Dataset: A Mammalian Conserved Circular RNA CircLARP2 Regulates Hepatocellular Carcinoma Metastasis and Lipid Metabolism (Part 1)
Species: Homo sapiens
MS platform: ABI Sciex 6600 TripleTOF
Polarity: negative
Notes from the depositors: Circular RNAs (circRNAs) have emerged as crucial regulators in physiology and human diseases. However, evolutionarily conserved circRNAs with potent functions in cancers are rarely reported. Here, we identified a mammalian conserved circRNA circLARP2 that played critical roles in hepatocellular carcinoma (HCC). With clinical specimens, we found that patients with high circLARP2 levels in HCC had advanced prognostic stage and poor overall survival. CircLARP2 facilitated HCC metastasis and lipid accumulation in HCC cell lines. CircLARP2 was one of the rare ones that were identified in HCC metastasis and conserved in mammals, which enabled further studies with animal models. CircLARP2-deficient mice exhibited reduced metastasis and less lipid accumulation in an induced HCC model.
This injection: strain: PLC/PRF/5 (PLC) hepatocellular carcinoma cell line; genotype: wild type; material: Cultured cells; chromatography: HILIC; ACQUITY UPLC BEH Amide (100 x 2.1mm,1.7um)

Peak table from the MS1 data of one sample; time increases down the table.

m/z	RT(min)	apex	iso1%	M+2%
799.3909	4.28	1.3e5	58	-
301.2394	4.28	1.2e5	-	-
417.2093	4.28	1.0e5	-	-
669.4326	4.28	1.0e5	27	-
255.2337	4.30	1.1e6	20	-
231.9321	4.30	2.8e5	-	-
533.4571	4.30	1.5e5	43	-
583.1388	4.30	1.5e5	-	-
657.1432	4.30	1.3e5	25	-
459.1971	4.30	1.2e5	-	-
400.1572	4.30	1.1e5	38	-
384.1624	4.30	9.9e4	23	-
589.1553	4.32	1.9e5	24	-
515.1504	4.32	1.8e5	22	-
446.1626	4.32	1.7e5	22	-
601.4453	4.32	1.2e5	37	-
472.3487	4.39	1.0e5	38	-
615.1712	4.50	1.8e5	-	-
609.1544	4.50	1.0e5	36	-
281.2496	4.52	1.2e6	20	-
547.1836	4.52	2.8e5	23	-
417.2251	4.52	2.4e5	18	-
541.1665	4.52	1.8e5	31	-
715.4475	4.52	1.2e5	33	-
647.4596	4.52	1.0e5	31	-
411.2079	4.53	6.7e5	23	-
349.2374	4.53	6.1e5	21	-
393.2792	4.53	5.5e5	27	29
403.3080	4.53	5.3e5	24	-
479.1958	4.53	2.8e5	22	-
381.1753	4.53	2.0e5	27	-
485.2131	4.53	1.7e5	26	-
502.2254	4.53	1.6e5	24	-
553.2002	4.53	1.3e5	-	-
783.4347	4.53	1.1e5	47	-
677.1419	4.53	1.1e5	28	-
683.1590	4.55	1.2e5	25	-
580.4007	4.57	1.4e5	33	-
427.3015	4.75	1.5e5	36	-
696.3113	4.96	1.2e5	-	-
